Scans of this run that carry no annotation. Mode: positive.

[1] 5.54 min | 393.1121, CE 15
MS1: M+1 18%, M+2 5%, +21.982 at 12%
155.8095 (1000) | 289.3616 (804) | 217.0826 (641) | 286.8676 (609) | 205.9238 (489) | 181.0893 (478) | 236.8832 (467) | 170.1799 (446) | 183.0681 (413) | 319.9518 (413) | 365.8158 (413) | 100.1025 (391) | 282.7683 (370) | 125.0231 (368) | 371.8709 (348) | 340.3044 (337) | 167.0892 (315) | 265.2229 (315) | 275.0939 (315) | 381.9906 (315) | 216.8991 (304) | 155.1621 (303) | 127.8886 (293) | 130.9593 (283) | 204.9059 (283) | 231.7515 (283) | 233.7855 (283) | 237.8284 (283) | 328.3149 (283) | 363.2665 (283) | 374.2108 (283) | 383.8765 (283) | 390.8660 (283) | 147.0448 (272) | 183.2101 (272) | 228.8052 (272)

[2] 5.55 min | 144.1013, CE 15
144.1014 (1000) | 131.1604 (974) | 126.8625 (402)

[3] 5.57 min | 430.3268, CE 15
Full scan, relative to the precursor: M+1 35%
430.3331 (1000) | 255.0939 (750) | 340.3619 (750) | 199.1428 (560) | 286.1187 (380) | 295.1244 (332) | 243.9760 (323) | 241.8981 (313) | 195.0838 (294) | 109.0992 (291) | 206.1129 (266) | 194.8981 (256) | 150.0133 (247) | 168.9901 (237) | 256.1962 (237) | 134.9863 (218) | 256.0916 (218) | 139.9755 (209) | 173.0053 (209) | 233.0209 (209) | 165.0698 (199) | 415.1165 (190) | 235.1543 (189) | 159.0904 (180) | 362.4067 (180) | 115.9788 (171) | 240.0808 (171) | 304.0427 (171) | 305.1392 (171) | 340.4073 (171) | 373.0792 (171) | 200.1459 (152) | 221.0004 (152) | 340.7864 (152) | 350.0635 (152) | 149.9310 (142)

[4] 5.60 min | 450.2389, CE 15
450.2349 (1000) | 450.2453 (281) | 110.0571 (148) | 123.0564 (146) | 341.8934 (146) | 275.1578 (136) | 301.8499 (134) | 382.9814 (129) | 300.8463 (117) | 250.9388 (112) | 338.9657 (112) | 411.9354 (108) | 277.1408 (106) | 267.2717 (102) | 296.1326 (102) | 271.7346 (93) | 227.2389 (89) | 379.0359 (89) | 277.1645 (87) | 377.9662 (87) | 374.1676 (85) | 215.9377 (83) | 277.1713 (83) | 107.9293 (78) | 335.9548 (78) | 435.2862 (76) | 207.0307 (72) | 243.9064 (72) | 265.0140 (72) | 299.3730 (72) | 403.4201 (72) | 421.3432 (72) | 273.2685 (70) | 308.1819 (68) | 313.8439 (68) | 433.7137 (66)

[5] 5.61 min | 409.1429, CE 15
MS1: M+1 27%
233.1134 (1000) | 235.1299 (352) | 348.2237 (164) | 232.1392 (147) | 294.8708 (131) | 235.1179 (124) | 393.1426 (105) | 315.8648 (102) | 211.0074 (98) | 332.0946 (98) | 207.2560 (98) | 149.1319 (92) | 180.8934 (89) | 318.7176 (89) | 319.0206 (89) | 305.0630 (85) | 159.1127 (79) | 175.1076 (79) | 218.1102 (79) | 331.1342 (79) | 372.8366 (79) | 219.1713 (75) | 220.9349 (75) | 258.0290 (75) | 337.3834 (75) | 205.9932 (72) | 178.9078 (66) | 287.1005 (66) | 302.7625 (66) | 187.0786 (62) | 220.8105 (62) | 341.3332 (62) | 135.9964 (59) | 394.1857 (56) | 146.1008 (52) | 238.8350 (52)

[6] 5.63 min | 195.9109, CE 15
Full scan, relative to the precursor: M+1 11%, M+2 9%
181.1000 (1000) | 166.8445 (919) | 127.8998 (892) | 115.9646 (622) | 181.0659 (595) | 141.0698 (567) | 194.0659 (567) | 107.0456 (540) | 107.0845 (514) | 113.9647 (514) | 120.9508 (514) | 166.1706 (514) | 138.9509 (487) | 112.9627 (459)

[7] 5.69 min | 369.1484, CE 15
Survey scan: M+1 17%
195.1341 (1000) | 263.8756 (671) | 270.9155 (511) | 146.1919 (471) | 236.9956 (431) | 369.1454 (361) | 217.0310 (321) | 176.9605 (301) | 297.0464 (281) | 273.3100 (271) | 270.9333 (260) | 365.9393 (260) | 132.0540 (250) | 149.0612 (250) | 309.8414 (250) | 133.1015 (240) | 136.9206 (240) | 199.0084 (240) | 353.0407 (240) | 137.0663 (239) | 128.0046 (230) | 251.1419 (230) | 264.8452 (230) | 135.1185 (210) | 253.7670 (210) | 146.0585 (200) | 177.1238 (200) | 270.1210 (200) | 313.9868 (200) | 351.7929 (200) | 360.2818 (200) | 108.0518 (200) | 151.1087 (190) | 153.0249 (190) | 162.9983 (190) | 191.1031 (190)

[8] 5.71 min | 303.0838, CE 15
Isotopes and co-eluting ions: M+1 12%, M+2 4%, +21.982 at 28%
153.0170 (1000) | 180.1003 (467) | 177.0586 (290) | 177.0536 (203) | 117.0333 (181) | 303.0811 (180) | 137.0600 (134) | 134.0350 (131) | 120.0827 (121) | 110.0970 (112) | 258.1307 (102) | 182.0379 (99) | 191.0013 (92) | 228.8805 (92) | 180.1050 (90) | 206.0870 (89) | 272.0634 (84) | 158.0942 (82) | 176.1439 (82) | 202.0720 (79) | 191.1060 (74) | 210.8771 (74) | 170.0589 (67) | 107.0735 (64) | 122.0357 (62) | 149.0571 (62) | 219.0641 (62) | 147.0414 (59) | 265.1190 (59) | 285.0783 (59) | 124.0787 (58) | 198.0811 (57) | 286.2917 (57) | 168.0878 (57) | 220.0995 (55) | 220.8159 (55)

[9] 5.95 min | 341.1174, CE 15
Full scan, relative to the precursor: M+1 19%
189.0539 (1000) | 177.0893 (586) | 260.1230 (577) | 146.0714 (451) | 291.0976 (447) | 147.0420 (429) | 171.0422 (333) | 260.1282 (331) | 115.0532 (325) | 143.0460 (311) | 121.0620 (298) | 194.9455 (274) | 123.0414 (251) | 240.1053 (251) | 177.0928 (245) | 292.1027 (242) | 103.0522 (192) | 125.0303 (185) | 133.0252 (163) | 139.0936 (159) | 208.1309 (159) | 135.0434 (154) | 138.0918 (152) | 190.0801 (152) | 197.1316 (152) | 292.1110 (152) | 161.0565 (148) | 226.0247 (148) | 124.0443 (144) | 177.0195 (144) | 313.0239 (144) | 190.0590 (141) | 137.1034 (137) | 162.0628 (134) | 149.0275 (133) | 175.1076 (133)

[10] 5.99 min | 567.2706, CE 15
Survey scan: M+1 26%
390.1205 (1000) | 333.1457 (983) | 331.0874 (958) | 209.0500 (922) | 529.3500 (892) | 294.1500 (877) | 390.2307 (756) | 361.0807 (726) | 423.6977 (695) | 139.0360 (666) | 258.0464 (666) | 356.2351 (666) | 392.1221 (650) | 260.0359 (635) | 332.0919 (632) | 177.1027 (620) | 108.0463 (575) | 129.1051 (575) | 333.0990 (575) | 487.5777 (560) | 373.6777 (544) | 377.2523 (544) | 382.0926 (544) | 168.0509 (529) | 361.0536 (499) | 371.0367 (499) | 354.0800 (484) | 288.0290 (438) | 350.0941 (438) | 385.0180 (438) | 436.1852 (438) | 195.0744 (423) | 415.7828 (408) | 176.0369 (393) | 334.0951 (378) | 567.2656 (378)

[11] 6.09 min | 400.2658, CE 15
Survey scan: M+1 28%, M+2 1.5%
400.2622 (1000) | 307.0815 (274) | 145.0631 (267) | 121.1000 (195) | 148.0539 (177) | 181.0861 (177) | 320.1248 (177) | 225.1419 (176) | 144.1012 (169) | 199.1444 (162) | 276.0896 (140) | 392.3886 (133) | 260.0901 (133) | 121.0654 (130) | 133.0594 (130) | 256.1119 (126) | 122.0329 (115) | 337.1241 (108) | 208.0337 (108) | 189.1141 (108) | 152.9836 (105) | 197.8746 (105) | 292.0989 (105) | 198.0319 (94) | 375.2940 (94) | 200.0143 (90) | 310.1183 (87) | 140.9408 (83) | 161.1341 (83) | 344.7087 (83) | 260.0798 (80) | 199.0205 (79) | 226.1496 (79) | 231.1132 (79) | 164.1414 (76) | 187.0137 (76)

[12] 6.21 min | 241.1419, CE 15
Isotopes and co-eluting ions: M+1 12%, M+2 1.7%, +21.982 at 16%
213.1240 (1000) | 199.0990 (773) | 100.8641 (720) | 186.0933 (626) | 175.0381 (560) | 175.0293 (520) | 102.8898 (507) | 145.1353 (507) | 163.0748 (507) | 204.8380 (493) | 210.1165 (493) | 108.0519 (493) | 177.7810 (467) | 199.0216 (467) | 128.1087 (427) | 123.9802 (413) | 193.8665 (413) | 104.1016 (400) | 118.9073 (400) | 178.9078 (400) | 200.8067 (400) | 216.0341 (400) | 169.1664 (386) | 128.9696 (373) | 190.0161 (373) | 124.9771 (360) | 135.0713 (360) | 161.8829 (360) | 175.9536 (360) | 181.0812 (360) | 192.2237 (360) | 125.0752 (347) | 183.1115 (347) | 239.1086 (347) | 157.0206 (333) | 185.0726 (333)

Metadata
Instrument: Waters SYNAPT G2-S
